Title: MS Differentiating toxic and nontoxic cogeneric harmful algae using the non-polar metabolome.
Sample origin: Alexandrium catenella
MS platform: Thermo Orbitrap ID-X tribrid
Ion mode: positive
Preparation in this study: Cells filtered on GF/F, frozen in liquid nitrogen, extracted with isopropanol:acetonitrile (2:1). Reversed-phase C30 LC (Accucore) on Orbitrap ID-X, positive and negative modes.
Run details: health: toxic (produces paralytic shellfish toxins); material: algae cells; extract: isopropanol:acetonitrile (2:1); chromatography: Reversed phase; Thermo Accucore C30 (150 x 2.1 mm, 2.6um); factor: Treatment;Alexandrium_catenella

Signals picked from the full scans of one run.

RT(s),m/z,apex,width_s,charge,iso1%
111,614.447,2.7e6,3,1,27
111,284.331,1.1e6,3,1,21
111,520.384,1.1e6,3,1,26
111,898.610,9.8e5,3,1,47
111,574.326,4.5e5,3,1,24
112,570.421,3.3e6,3,1,31
112,810.558,1.4e6,4,1,43
112,854.584,1.3e6,3,1,50
113,526.395,2.9e6,3,1,29
113,554.426,4.5e5,3,1,32
113,766.531,1.6e6,3,1,43
113,510.400,4.7e5,3,1,25
114,722.505,1.6e6,3,1,40
114,482.369,1.5e6,4,1,30
114,512.356,6.7e5,3,1,25
114,466.374,4.8e5,4,1,30
114,674.505,4.6e5,3,1,29
114,395.277,4.3e5,5,1,25
114,641.188,3.8e6,3,1,39
114,678.479,1.9e6,3,1,35
114,712.442,1.1e6,5,1,38
114,422.348,6.6e5,3,1,16
114,418.353,6.5e5,6,1,37
114,626.426,6.2e5,3,1,35
114,701.246,5.9e5,4,1,48
114,630.479,5.4e5,3,1,33
114,534.400,4.7e5,3,1,24
115,634.453,1.8e6,3,1,40
115,586.452,5.9e5,3,1,34
115,590.426,1.7e6,4,1,30
115,542.426,5.9e5,3,1,27
116,607.183,2.8e6,4,1,47
116,546.400,1.5e6,3,1,32
116,438.342,8.9e5,5,1,24
116,498.400,7.2e5,3,1,24
116,581.399,5.9e5,4,1,39
116,666.220,4.2e5,3,1,41
116,391.263,1.7e6,3,1,26
116,685.251,1.3e6,4,1,43
116,402.358,9.8e5,3,1,25
116,625.193,8.5e5,4,1,38
116,647.175,6.8e5,4,1,52
116,454.374,6.0e5,3,1,26
116,360.362,5.5e5,3,1,36
116,642.220,4.7e5,4,1,45
117,556.384,1.4e6,3,1,31
117,502.374,1.2e6,3,1,33
117,760.542,8.9e5,3,1,46
118,716.516,2.1e6,3,1,38
118,458.348,7.4e5,4,1,25
118,595.374,5.0e5,3,1,39
118,410.348,4.9e5,3,1,24
118,414.321,1.8e6,3,1,26
118,394.316,8.2e5,3,1,21
118,456.368,6.8e5,3,1,34
118,442.353,4.4e5,3,-,-
119,672.489,3.8e6,3,1,35
119,325.358,1.1e6,3,1,25
119,470.384,5.5e5,3,1,27
120,590.390,1.2e6,4,1,33
120,840.477,6.1e5,3,1,54
120,678.427,5.2e5,2,-,-
120,719.471,4.8e5,4,-,-
120,1001.722,1.4e6,2,1,61
120,580.343,4.9e5,4,1,41
121,979.740,2.8e6,3,1,58
121,652.442,1.1e6,4,1,37
121,630.379,1.4e6,4,1,42
121,864.626,9.8e5,3,1,58
121,966.045,6.9e5,3,2,131
121,908.652,6.1e5,3,1,52
121,571.342,5.5e5,3,1,50
121,595.342,4.8e5,3,1,52
122,963.567,4.6e6,3,2,137
122,1278.745,4.4e6,3,1,95
122,535.321,2.7e6,3,1,40
122,776.573,2.3e6,3,1,53
122,574.395,1.7e6,4,1,23
122,570.358,1.6e6,3,1,31
122,820.600,1.4e6,3,1,51
122,712.463,7.9e5,3,1,31
122,977.583,7.3e5,3,2,114
122,517.310,6.8e5,3,-,-
122,614.484,6.1e5,3,-,-
122,173.448,5.4e5,5,-,-
122,1279.247,5.3e5,2,1,86
122,181.122,4.8e5,3,-,-
122,630.355,4.2e5,3,-,-
123,732.547,2.8e6,3,1,44
123,604.406,1.3e6,3,1,40
123,463.131,6.4e5,2,-,-
123,752.474,6.3e5,3,1,51
123,602.427,5.4e5,4,1,38
123,501.340,5.2e5,3,-,-
123,173.449,4.6e5,6,-,-
123,656.437,6.4e5,4,-,-
123,670.453,5.3e5,3,-,-
123,1283.700,4.1e5,4,1,80
124,353.389,4.1e6,3,1,22
124,688.521,3.6e6,3,1,37
124,1306.777,6.8e5,4,1,89
124,485.290,5.1e5,3,-,-
124,524.416,5.1e5,3,1,34
124,530.348,2.4e6,3,1,35
124,615.404,1.6e6,3,1,48
124,502.316,8.5e5,4,1,30
124,588.411,7.9e5,6,1,38
124,457.314,6.1e5,3,-,-
124,522.436,4.1e5,3,-,-
125,391.263,2.0e6,3,1,27
125,480.390,1.5e6,3,1,27
125,385.342,4.4e5,3,-,-
125,520.355,1.4e6,4,1,31
125,472.363,8.7e5,3,1,32
125,562.402,8.3e5,3,-,-
125,563.405,5.3e5,2,-,-
126,285.290,3.4e6,3,1,22
126,436.363,1.3e6,3,1,36
126,478.410,5.3e5,3,1,45
126,671.272,5.0e5,4,1,48
126,960.553,4.4e5,6,1,55
126,576.418,4.1e5,3,1,39
126,408.332,4.5e6,3,1,27
126,701.246,4.1e6,4,1,46
126,641.188,4.0e6,4,1,45
126,746.520,9.5e5,3,1,49
126,413.287,7.5e5,3,1,16
126,682.215,6.3e5,4,1,40
126,1298.395,5.9e5,3,1,90
126,659.199,4.8e5,3,1,35
126,1281.367,4.7e5,3,1,82
126,702.479,4.1e5,3,1,52
127,626.426,1.2e6,4,1,49
127,496.421,1.2e6,3,1,30
127,640.180,8.3e5,3,-,-
127,663.170,8.2e5,4,1,46
127,473.345,7.8e5,3,1,25
127,540.447,5.6e5,3,1,38
128,452.395,1.6e6,3,1,30
128,429.319,1.5e6,3,1,22
128,407.337,9.9e5,3,-,-
128,618.380,1.5e6,3,1,49
128,548.301,1.1e6,3,1,34
128,385.292,1.0e6,3,1,20
128,392.337,4.3e5,3,-,-
128,415.389,4.2e5,4,-,-
129,380.337,4.3e6,3,1,24
129,363.311,3.2e6,3,1,19
129,408.368,2.6e6,3,1,24
129,856.557,1.5e6,3,1,59
129,364.306,1.1e6,3,1,17
129,978.542,1.1e6,5,1,54
129,531.274,1.0e6,3,1,35
129,576.332,1.0e6,3,1,44
129,922.667,6.7e5,3,1,64
129,336.326,6.5e5,4,1,31
129,450.415,6.5e5,3,1,24
129,632.395,6.3e5,3,1,40
129,473.779,5.5e5,4,2,59
129,399.394,4.5e5,4,-,-
129,364.342,2.3e6,3,1,21
129,596.416,1.1e6,3,1,39
129,878.641,1.1e6,3,1,59
129,590.351,6.0e5,4,1,42
129,474.778,4.5e5,3,2,74
130,732.484,4.4e6,3,1,43
130,319.284,3.5e6,3,1,14
130,336.311,2.4e6,3,1,18
130,834.615,1.6e6,3,1,50
130,480.787,1.6e6,3,2,69
130,654.458,1.4e6,3,1,41
130,481.786,1.2e6,4,2,75
130,530.803,5.5e5,3,2,97
130,374.378,5.3e5,3,-,-
130,275.258,5.1e5,3,-,-
130,341.266,5.1e5,4,-,-
130,836.588,4.6e5,3,1,64
130,690.437,4.2e5,4,1,50
130,854.493,4.4e6,3,1,54
130,790.589,2.6e6,3,1,38
130,487.795,2.4e6,4,2,53
130,488.794,2.0e6,4,2,69
130,1278.745,2.0e6,3,1,91
130,1283.701,1.9e6,3,1,85
130,352.321,1.6e6,4,1,21
130,630.379,1.0e6,3,1,52
130,675.401,1.0e6,4,-,-
130,535.321,9.2e5,3,1,51
130,744.505,8.8e5,3,1,44
130,537.811,8.8e5,3,2,73
130,692.473,7.7e5,3,1,55
130,704.452,7.5e5,3,1,47
130,868.524,7.0e5,10,-,-
130,312.363,6.3e5,3,-,-
130,598.453,6.2e5,3,1,38
131,738.426,4.4e6,3,1,45
131,746.563,3.3e6,3,1,40
131,637.306,2.3e6,3,1,32
131,538.810,7.2e5,3,2,66
131,630.421,4.7e5,3,1,33
